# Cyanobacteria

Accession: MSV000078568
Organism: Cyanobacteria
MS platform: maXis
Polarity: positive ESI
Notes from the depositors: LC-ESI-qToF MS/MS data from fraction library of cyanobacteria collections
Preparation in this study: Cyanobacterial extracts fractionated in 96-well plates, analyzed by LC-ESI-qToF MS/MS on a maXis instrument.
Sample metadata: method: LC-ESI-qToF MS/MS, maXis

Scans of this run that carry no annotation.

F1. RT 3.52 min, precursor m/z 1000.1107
mass/charge, Height
179.036, 7
227.055, 6
263.052, 32
263.136, 6
264.039, 7
264.061, 16
280.062, 6
298.097, 8
302.339, 7
305.013, 6
308.088, 10
338.171, 7
377.981, 6
388.963, 9
420.009, 7
448.056, 6
467.052, 8
468.049, 6
484.029, 8
487.246, 6
493.047, 24
493.199, 7
494.050, 14
495.049, 25
496.048, 10
500.007, 7
526.912, 6
539.086, 95
540.094, 36
541.086, 100
542.089, 33
543.095, 9
544.137, 6
619.094, 6
625.076, 6
775.511, 6

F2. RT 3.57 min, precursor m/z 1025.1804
mass/charge, Height
140.974, 7
230.089, 7
231.101, 6
264.068, 7
286.966, 6
321.680, 6
331.217, 8
366.193, 6
367.212, 6
382.261, 6
422.235, 6
432.004, 6
451.085, 6
451.217, 6
471.337, 7
476.155, 6
477.052, 6
479.044, 8
480.054, 8
494.097, 6
497.070, 8
516.140, 6
523.093, 65
523.186, 10
524.101, 18
524.922, 6
525.092, 100
526.097, 17
528.480, 6
541.094, 11
542.078, 9
569.004, 7
619.015, 8
684.824, 6
686.049, 7
812.082, 7

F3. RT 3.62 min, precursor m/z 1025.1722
mass/charge, Height
171.118, 8
235.860, 7
240.832, 6
263.044, 6
277.135, 5
330.880, 6
334.943, 6
375.230, 6
376.210, 5
391.007, 7
433.034, 5
447.454, 6
477.056, 17
478.089, 6
487.171, 6
493.040, 7
498.971, 7
522.962, 6
523.093, 100
524.095, 36
525.093, 81
526.098, 25
527.103, 9
537.066, 7
539.087, 7
540.096, 6
541.083, 7
588.056, 6
653.268, 6
658.947, 7
722.978, 7
780.851, 6
784.064, 6
803.155, 6
857.198, 6
966.479, 6

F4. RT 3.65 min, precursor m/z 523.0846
mass/charge, Height
135.056, 57
149.092, 51
165.019, 100
171.034, 55
186.954, 58
275.108, 55
288.990, 84
299.108, 54
316.949, 58
319.952, 66
331.082, 59
334.954, 54
361.195, 52
377.736, 58
379.177, 95
384.852, 52
405.957, 58
409.192, 96
410.836, 60
434.945, 60
434.974, 54
435.136, 56
448.831, 65
454.830, 53
455.170, 56
456.143, 52
461.040, 56
465.959, 56
470.943, 63
478.045, 52
479.075, 81
480.038, 77
481.201, 55
503.176, 53
507.498, 56
508.238, 62

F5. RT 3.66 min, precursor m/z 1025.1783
mass/charge, Height
523.094, 100
524.096, 30
525.092, 92
526.095, 22
527.096, 5

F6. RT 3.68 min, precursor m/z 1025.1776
mass/charge, Height
523.093, 100
524.097, 23
525.092, 89
526.095, 29
527.094, 6

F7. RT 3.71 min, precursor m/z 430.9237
mass/charge, Height
68.954, 8
167.011, 7
184.970, 8
197.059, 14
198.066, 10
212.991, 13
225.052, 11
226.063, 16
243.064, 8
258.976, 9
260.978, 9
261.972, 8
264.946, 9
277.968, 8
286.971, 12
288.967, 10
294.978, 9
302.963, 13
303.970, 9
304.977, 43
305.974, 28
306.979, 20
323.980, 9
333.014, 14
335.006, 20
349.006, 19
350.015, 88
351.016, 21
352.014, 100
353.012, 8
391.170, 9
396.852, 19
398.849, 10
402.862, 18
410.925, 10
429.243, 31

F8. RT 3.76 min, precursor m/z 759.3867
mass/charge, Height
46.064, 5
139.003, 5
161.029, 6
165.059, 6
169.026, 6
173.014, 8
178.060, 6
179.063, 6
187.036, 9
191.068, 51
213.043, 8
223.062, 8
245.113, 13
247.134, 10
248.136, 7
253.058, 9
261.081, 9
283.086, 6
289.075, 7
304.131, 7
313.113, 5
356.156, 6
373.167, 14
375.213, 9
377.172, 6
389.186, 13
391.209, 100
392.210, 53
393.215, 7
394.864, 6
413.147, 7
414.862, 8
429.175, 6
437.191, 20
438.195, 9
500.212, 6

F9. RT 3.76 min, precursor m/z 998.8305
mass/charge, Height
151.011, 3
205.122, 3
361.161, 3
375.223, 5
413.451, 3
437.192, 10
438.206, 5
440.888, 3
442.894, 12
444.892, 11
445.892, 6
508.728, 3
508.919, 48
508.986, 3
509.930, 8
510.918, 100
511.923, 20
512.917, 50
513.927, 10
514.020, 3
523.094, 3
525.092, 6
558.992, 3
587.077, 3
632.187, 3

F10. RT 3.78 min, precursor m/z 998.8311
mass/charge, Height
191.073, 4
440.892, 7
442.895, 10
444.891, 10
508.921, 51
509.924, 14
510.919, 100
511.921, 24
512.918, 54
513.918, 10
514.919, 5

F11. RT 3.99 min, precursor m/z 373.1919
mass/charge, Height
94.043, 27
123.014, 30
151.011, 35
151.039, 62
153.028, 29
155.081, 31
173.016, 28
175.072, 29
179.062, 36
184.958, 47
185.108, 30
187.112, 47
191.067, 45
197.052, 31
209.049, 35
213.126, 31
216.967, 28
217.043, 31
229.119, 43
233.113, 36
234.088, 34
244.077, 31
244.109, 37
246.124, 45
247.097, 28
257.114, 29
271.069, 34
271.167, 45
272.030, 31
285.113, 100
286.111, 62
287.122, 30
289.074, 64
295.891, 28
299.151, 29
358.208, 38

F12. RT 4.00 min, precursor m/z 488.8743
mass/charge, Height
145.023, 10
148.905, 8
161.028, 10
165.023, 9
169.020, 9
187.145, 8
207.085, 9
214.873, 8
215.067, 8
231.180, 8
237.048, 9
237.131, 11
262.261, 9
273.068, 9
279.110, 8
291.087, 9
296.100, 9
315.936, 14
317.938, 9
344.001, 9
353.381, 9
368.865, 9
391.184, 8
407.165, 8
415.846, 15
434.853, 9
441.458, 8
442.840, 57
443.844, 13
444.841, 91
445.844, 12
451.987, 9
467.460, 9
471.272, 8
486.932, 11
488.881, 100

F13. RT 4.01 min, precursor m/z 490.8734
mass/charge, Height
99.927, 4
145.066, 4
184.961, 9
186.959, 4
199.145, 4
212.116, 4
220.934, 4
226.818, 5
243.135, 4
256.986, 4
262.046, 8
263.100, 4
287.939, 8
302.924, 5
305.952, 8
308.089, 6
317.935, 5
319.936, 8
328.833, 5
330.923, 4
346.004, 5
353.946, 5
354.995, 4
363.176, 4
374.176, 6
380.197, 4
407.137, 4
414.851, 6
419.241, 4
442.843, 56
443.843, 15
444.838, 65
444.883, 8
445.843, 20
488.884, 100
489.282, 5

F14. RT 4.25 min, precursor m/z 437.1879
mass/charge, Height
50.966, 8
115.060, 8
137.019, 8
145.102, 10
159.007, 9
173.012, 12
186.957, 9
189.097, 10
234.978, 9
238.070, 9
245.092, 11
247.062, 9
255.085, 10
258.043, 9
259.959, 10
262.984, 9
287.950, 9
291.937, 10
297.153, 12
305.950, 9
338.873, 9
339.000, 15
345.132, 16
348.995, 9
359.228, 9
368.097, 10
382.845, 11
384.872, 12
387.141, 10
394.680, 10
394.856, 100
401.224, 9
409.434, 11
412.872, 9
412.905, 9
434.933, 12

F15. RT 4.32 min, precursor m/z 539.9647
mass/charge, Height
107.043, 30
137.026, 36
206.942, 41
214.990, 36
262.971, 32
265.955, 37
269.084, 36
278.970, 35
280.941, 44
282.944, 49
308.104, 29
311.988, 50
319.069, 29
346.972, 32
372.882, 30
377.045, 32
385.247, 31
397.076, 42
407.162, 30
417.025, 100
418.036, 43
444.059, 31
444.915, 42
447.039, 30
461.059, 87
462.065, 62
463.048, 30
469.063, 29
470.076, 32
474.958, 68
492.682, 30
495.952, 32
496.924, 58
496.975, 37
498.958, 42
500.889, 31

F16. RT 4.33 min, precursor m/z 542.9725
mass/charge, Height
137.023, 5
206.948, 6
208.936, 4
249.046, 5
268.956, 5
280.939, 5
282.944, 6
309.980, 11
310.975, 5
311.003, 4
311.991, 6
313.990, 15
358.016, 8
417.033, 14
418.038, 9
419.028, 17
420.029, 6
458.813, 3
461.057, 37
462.059, 9
463.053, 29
463.510, 3
464.059, 12
465.055, 4
468.908, 4
476.950, 5
494.937, 4
495.948, 4
496.942, 6
496.953, 8
498.960, 10
500.962, 4
514.949, 5
532.271, 4
540.983, 100
541.097, 9

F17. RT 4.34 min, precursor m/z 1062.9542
mass/charge, Height
311.992, 3
312.996, 3
313.995, 5
417.027, 4
419.030, 6
461.056, 7
463.058, 9
540.983, 38
541.103, 3
541.987, 11
542.981, 100
543.103, 3
543.985, 20
544.981, 46
545.983, 15
800.464, 4
800.966, 3

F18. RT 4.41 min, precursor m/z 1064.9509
mass/charge, Height
186.959, 9
229.145, 9
254.002, 9
310.978, 10
313.198, 12
313.998, 17
323.013, 9
326.989, 9
391.059, 9
391.211, 9
394.040, 10
398.966, 9
409.160, 9
428.041, 9
461.049, 15
465.084, 11
497.070, 16
498.077, 13
507.127, 9
516.004, 12
540.984, 41
541.107, 54
541.983, 25
542.103, 24
542.857, 11
542.981, 100
543.103, 91
543.982, 38
544.106, 30
544.978, 57
545.110, 12
545.981, 13
616.023, 10
655.264, 11
784.404, 10
817.803, 10

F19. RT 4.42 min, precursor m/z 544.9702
mass/charge, Height
155.054, 4
161.157, 3
164.084, 4
309.982, 4
311.987, 10
313.993, 11
315.005, 6
328.985, 3
351.036, 3
356.031, 5
358.019, 4
417.032, 10
419.032, 5
420.035, 7
429.209, 3
433.039, 4
437.042, 4
440.906, 4
461.060, 9
462.066, 6
463.054, 20
464.059, 4
469.253, 3
479.052, 5
480.516, 4
496.920, 4
497.062, 4
497.948, 5
502.003, 4
507.500, 3
541.099, 4
541.991, 16
542.117, 7
542.982, 100
543.100, 33
543.256, 4

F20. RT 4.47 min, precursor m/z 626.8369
mass/charge, Height
150.051, 10
181.160, 11
184.966, 14
186.958, 15
189.946, 12
217.962, 10
243.039, 10
250.058, 11
273.184, 10
275.214, 11
279.190, 10
301.073, 10
301.132, 11
317.198, 10
327.168, 12
356.956, 10
371.216, 12
386.940, 10
389.164, 11
407.985, 10
435.859, 12
460.233, 10
479.134, 10
491.980, 11
497.118, 10
499.896, 10
501.887, 16
527.912, 10
544.979, 24
545.101, 14
566.972, 14
580.802, 18
582.810, 18
582.859, 12
624.845, 12
626.846, 100

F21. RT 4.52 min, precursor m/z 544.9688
mass/charge, Height
100.074, 9
138.022, 9
167.106, 8
169.011, 9
193.150, 9
208.942, 14
211.100, 8
266.962, 8
280.942, 9
289.006, 8
356.026, 12
358.024, 9
387.050, 9
401.183, 8
405.913, 9
408.166, 12
417.027, 10
419.017, 11
434.493, 8
447.926, 9
450.858, 8
461.061, 26
462.055, 8
463.052, 27
463.111, 9
488.182, 8
496.852, 8
497.063, 16
498.949, 20
507.475, 9
515.267, 8
541.020, 8
541.992, 12
542.107, 15
542.982, 100
543.103, 55

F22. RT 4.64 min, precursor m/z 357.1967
mass/charge, Height
118.981, 49
139.039, 44
149.010, 47
155.029, 49
158.906, 48
164.970, 50
182.096, 45
184.958, 62
192.007, 59
201.168, 51
207.099, 44
209.982, 53
227.002, 51
231.937, 43
240.926, 55
240.981, 48
265.167, 43
267.933, 52
269.081, 53
273.971, 44
280.933, 45
282.894, 46
284.953, 45
287.118, 51
288.933, 53
291.043, 58
296.940, 50
298.125, 47
298.964, 43
299.188, 51
305.330, 44
327.176, 44
337.117, 44
338.270, 43
355.189, 100
355.257, 69

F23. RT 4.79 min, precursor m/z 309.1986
mass/charge, Height
65.022, 6
91.057, 6
91.864, 7
110.092, 7
135.052, 6
138.104, 6
148.084, 12
149.093, 100
150.094, 21
151.044, 8
152.942, 6
161.092, 7
166.097, 26
167.104, 15
177.055, 6
181.082, 9
207.062, 6
207.099, 47
208.106, 16
215.095, 7
219.994, 7
221.114, 10
227.136, 9
230.131, 8
232.884, 7
235.130, 21
236.131, 8
245.990, 6
264.202, 9
270.169, 6
272.109, 7
283.115, 6
291.193, 19
293.208, 8
307.160, 7
307.191, 10

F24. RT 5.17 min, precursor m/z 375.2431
mass/charge, Height
128.065, 57
150.062, 60
159.067, 85
165.056, 58
179.144, 59
190.097, 59
195.120, 57
205.051, 67
210.860, 67
219.115, 54
220.981, 59
223.069, 57
231.110, 58
269.966, 64
276.970, 56
286.144, 73
293.104, 60
299.207, 57
311.323, 70
313.175, 57
319.958, 78
327.021, 57
329.165, 57
331.175, 74
331.206, 67
332.010, 74
333.146, 56
333.254, 63
335.096, 67
349.175, 74
354.962, 81
355.201, 93
357.189, 67
358.216, 79
360.231, 100
373.271, 59

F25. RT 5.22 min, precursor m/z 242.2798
mass/charge, Height
50.904, 48
67.903, 58
118.071, 48
124.009, 51
124.040, 49
129.039, 58
130.966, 49
137.027, 51
145.983, 57
157.020, 52
162.972, 100
165.072, 52
165.822, 51
168.821, 56
173.005, 51
174.104, 72
175.066, 48
180.122, 55
180.984, 75
182.069, 52
184.959, 55
197.095, 60
197.229, 49
199.123, 58
199.995, 54
200.079, 47
211.082, 56
217.069, 49
217.102, 51
219.044, 56
219.215, 55
220.121, 60
223.081, 57
231.049, 74

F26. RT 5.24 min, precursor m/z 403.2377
mass/charge, Height
91.062, 44
133.104, 31
135.012, 31
137.097, 35
148.929, 41
183.083, 44
184.957, 69
185.114, 31
186.958, 32
200.104, 43
203.188, 36
205.906, 31
215.083, 31
215.147, 31
229.199, 38
233.087, 32
235.075, 36
236.105, 34
264.166, 33
270.119, 32
285.195, 32
289.175, 34
295.091, 31
301.215, 31
304.954, 31
336.719, 38
354.872, 37
366.998, 32
372.098, 45
372.963, 34
373.169, 31
377.191, 31
399.141, 41
401.036, 34
401.195, 36
401.233, 100

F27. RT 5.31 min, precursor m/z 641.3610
mass/charge, Height
151.104, 8
153.089, 9
161.142, 8
162.055, 7
187.960, 7
190.086, 7
198.105, 7
205.084, 76
206.086, 12
217.111, 7
236.111, 10
243.058, 7
245.110, 8
261.080, 7
283.095, 7
289.947, 7
307.119, 7
315.193, 16
321.137, 7
331.157, 7
333.204, 100
334.210, 20
335.215, 12
337.235, 6
349.169, 20
365.163, 7
368.194, 7
373.201, 7
412.027, 8
412.836, 8
443.228, 7
457.964, 7
460.919, 8
504.329, 7
580.948, 7
641.368, 10

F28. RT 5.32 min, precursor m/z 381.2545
mass/charge, Height
95.046, 68
107.045, 58
143.085, 80
145.949, 71
151.074, 67
161.129, 56
171.040, 60
177.093, 71
178.048, 60
180.076, 59
189.031, 59
201.128, 64
203.139, 55
206.109, 59
209.039, 62
211.094, 69
211.184, 72
215.106, 59
218.206, 54
219.130, 63
221.156, 67
223.135, 65
239.127, 59
271.207, 100
273.872, 68
277.079, 56
295.207, 56
295.241, 60
299.242, 65
305.218, 71
317.251, 71
324.191, 67
341.208, 60
346.254, 88
366.276, 69
379.258, 58

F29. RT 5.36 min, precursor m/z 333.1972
mass/charge, Height
79.107, 7
117.065, 6
121.025, 10
125.095, 6
134.851, 6
148.102, 6
153.050, 9
154.060, 6
158.064, 6
164.080, 12
165.053, 12
167.069, 11
173.855, 7
175.112, 17
186.079, 7
193.082, 7
204.114, 14
205.085, 100
206.089, 18
209.051, 6
212.101, 6
215.141, 30
233.154, 12
245.116, 14
264.102, 7
274.222, 9
275.195, 10
276.210, 7
283.812, 6
292.225, 12
293.215, 8
312.187, 6
315.201, 7
317.205, 7
331.161, 16
331.267, 8

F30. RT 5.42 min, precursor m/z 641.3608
mass/charge, Height
72.081, 9
121.028, 9
153.052, 17
165.056, 20
165.087, 9
166.074, 7
175.109, 17
182.018, 8
186.955, 8
193.082, 8
205.081, 21
206.090, 11
232.939, 8
240.033, 7
255.759, 7
266.128, 9
315.192, 23
331.150, 19
333.204, 100
334.081, 8
334.205, 38
348.130, 11
349.167, 13
365.160, 9
367.178, 11
387.160, 8
404.023, 7
406.070, 9
414.841, 7
440.272, 9
446.213, 7
448.107, 9
460.845, 7
470.483, 8
542.102, 9
624.375, 10

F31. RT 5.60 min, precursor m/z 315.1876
mass/charge, Height
99.061, 8
105.067, 7
109.068, 8
129.089, 9
133.102, 8
134.952, 9
135.084, 10
149.138, 7
151.116, 7
167.096, 7
169.106, 8
173.133, 13
176.066, 8
177.050, 7
177.140, 8
183.120, 8
183.236, 8
185.127, 8
187.148, 13
201.167, 12
203.100, 7
222.160, 8
223.125, 9
235.138, 7
251.047, 7
253.206, 7
261.144, 8
263.187, 7
267.870, 9
276.112, 9
277.220, 14
285.118, 12
287.127, 8
299.198, 24
313.162, 14
315.191, 100

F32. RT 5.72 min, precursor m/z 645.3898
mass/charge, Height
101.979, 10
144.030, 7
152.111, 9
165.050, 7
168.126, 7
175.107, 7
186.949, 7
207.100, 42
208.108, 12
209.004, 7
244.083, 8
247.133, 24
295.125, 7
315.172, 7
317.207, 11
318.187, 9
318.213, 8
329.217, 6
331.928, 7
333.199, 16
335.218, 100
336.223, 26
340.984, 7
343.263, 7
350.987, 6
357.968, 8
359.214, 11
362.240, 7
367.227, 13
369.197, 8
439.056, 8
460.660, 7
474.821, 7
511.267, 7
534.311, 7
643.405, 7

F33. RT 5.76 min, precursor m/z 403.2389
mass/charge, Height
77.892, 37
126.092, 34
149.094, 31
155.111, 30
161.129, 28
165.023, 32
171.076, 34
171.144, 28
173.097, 30
183.121, 31
184.183, 36
192.048, 28
199.144, 28
211.056, 28
221.837, 30
230.055, 29
245.082, 46
273.118, 34
273.144, 29
276.162, 30
283.265, 75
296.162, 32
297.142, 33
300.228, 29
304.249, 28
315.153, 44
316.153, 43
323.220, 33
332.957, 36
350.327, 30
357.174, 67
361.218, 30
362.235, 29
375.188, 28
401.159, 28
401.230, 100

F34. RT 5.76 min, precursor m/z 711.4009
mass/charge, Height
179.036, 17
189.058, 15
205.052, 18
207.067, 13
219.070, 13
245.084, 46
246.086, 11
257.080, 14
263.097, 100
275.096, 69
279.098, 9
281.105, 22
290.059, 13
293.105, 51
299.115, 12
319.161, 10
339.161, 14
341.187, 12
357.176, 47
358.175, 13
359.182, 10
359.222, 13
375.187, 64
376.191, 11
377.197, 15
379.166, 9
381.158, 12
384.224, 9
391.154, 15
393.197, 27
451.220, 14
481.259, 13
497.917, 10
563.305, 13
581.325, 11
599.329, 10

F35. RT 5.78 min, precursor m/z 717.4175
mass/charge, Height
189.090, 4
198.063, 5
211.071, 38
212.077, 7
230.123, 5
251.103, 4
252.109, 13
263.097, 3
267.093, 4
269.112, 5
281.114, 3
293.113, 6
337.181, 4
359.216, 10
360.223, 4
363.189, 16
364.190, 4
375.187, 3
381.201, 100
382.205, 33
382.267, 4
383.215, 15
385.231, 9

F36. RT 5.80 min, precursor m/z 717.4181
mass/charge, Height
211.071, 8
251.103, 4
252.109, 13
269.111, 3
281.113, 5
293.112, 4
359.221, 11
363.191, 9
381.203, 100
382.205, 33
383.216, 7
385.233, 7
403.245, 3

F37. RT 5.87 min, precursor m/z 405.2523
mass/charge, Height
131.041, 24
137.097, 20
153.183, 25
177.100, 23
184.070, 21
185.095, 19
197.031, 22
213.164, 25
216.018, 22
217.117, 19
219.092, 19
231.146, 20
245.039, 25
253.143, 20
255.215, 22
262.094, 19
267.223, 21
275.122, 23
276.179, 25
303.173, 23
326.179, 22
329.950, 23
357.179, 27
359.188, 32
373.140, 19
375.207, 21
376.187, 19
377.217, 23
378.209, 20
385.239, 23
389.199, 23
396.897, 20
402.227, 28
403.193, 39
403.244, 100
403.313, 20

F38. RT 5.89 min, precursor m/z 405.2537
mass/charge, Height
123.045, 12
130.075, 12
143.069, 23
147.089, 12
148.997, 14
169.033, 13
169.083, 13
179.069, 31
185.130, 12
191.073, 12
223.102, 12
224.033, 12
227.136, 13
237.158, 13
262.084, 12
270.084, 12
288.046, 13
290.137, 13
290.195, 13
293.210, 14
306.970, 14
311.116, 12
315.154, 21
341.186, 24
343.195, 31
352.013, 13
357.173, 19
359.189, 58
361.192, 12
365.205, 13
372.075, 15
375.188, 30
375.223, 13
387.191, 29
402.352, 16
403.247, 100

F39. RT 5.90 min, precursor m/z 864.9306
mass/charge, Height
171.040, 11
199.075, 9
200.947, 11
209.115, 12
233.154, 9
271.033, 9
291.101, 9
357.185, 9
360.239, 9
371.204, 8
386.985, 14
388.983, 20
398.918, 10
414.026, 8
428.956, 8
433.029, 26
433.293, 15
434.010, 12
434.292, 13
453.914, 9
457.305, 10
473.188, 10
493.933, 9
500.118, 9
533.318, 10
536.743, 10
582.341, 8
582.941, 9
701.250, 12
719.957, 8
737.413, 9
765.186, 11
777.202, 9
860.946, 23
862.950, 100
863.077, 12

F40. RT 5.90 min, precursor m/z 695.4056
mass/charge, Height
149.065, 8
183.040, 7
189.086, 12
230.127, 40
231.137, 8
244.839, 7
245.082, 10
247.093, 7
271.132, 21
272.125, 10
293.104, 10
305.173, 7
309.146, 7
326.308, 7
341.181, 20
342.181, 9
342.224, 9
343.222, 9
357.176, 14
359.219, 100
360.223, 21
361.194, 8
363.198, 10
365.207, 7
374.155, 12
375.180, 12
376.118, 7
377.185, 12
393.193, 9
405.268, 8
433.297, 10
567.327, 7
583.322, 11
585.318, 9
593.338, 8
677.404, 8
